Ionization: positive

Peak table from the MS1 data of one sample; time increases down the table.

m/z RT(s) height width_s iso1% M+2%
261.046 159 4.2e1 3 - -
382.166 159 3.1e1 5 - -
282.154 160 3.1e1 2 - -
165.056 160 2.8e1 3 - -
158.963 161 4.3e1 3 - -
495.229 162 1.4e1 3 - -
128.953 163 2.6e1 29 - -
331.197 163 2.4e1 3 - -
304.193 163 2.0e1 4 - -
132.106 163 1.6e1 3 - -
201.129 163 1.5e1 4 - -
173.129 164 2.3e1 4 - -
113.964 165 4.8e1 6 - -
130.969 165 2.7e1 14 - -
404.155 166 6.9e1 3 - -
130.966 166 1.7e1 4 - -
331.206 167 1.7e1 3 - -
158.087 167 3.1e1 5 - -
155.002 168 2.3e1 9 - -
346.200 170 2.3e1 4 - -
102.096 170 1.8e1 4 - -
182.970 170 1.1e1 4 - -
132.104 171 3.7e1 3 - -
111.021 171 1.8e1 11 - -
189.127 172 6.1e1 2 - -
235.153 173 4.2e1 3 - -
102.092 174 1.6e1 11 - -
401.223 174 1.3e1 4 - -
213.151 174 1.2e1 6 - -
363.168 174 4.2e1 4 - -
473.251 174 1.1e1 4 - -
319.142 176 6.9e1 3 - -
135.102 176 5.7e1 3 - -
229.158 176 3.3e1 3 - -
342.214 176 6.3e1 4 - -
343.212 176 1.1e1 4 - -
186.960 177 1.5e1 9 - -
114.967 178 1.2e1 5 - -
116.075 179 1.1e1 5 - -
229.153 181 2.6e1 4 - -
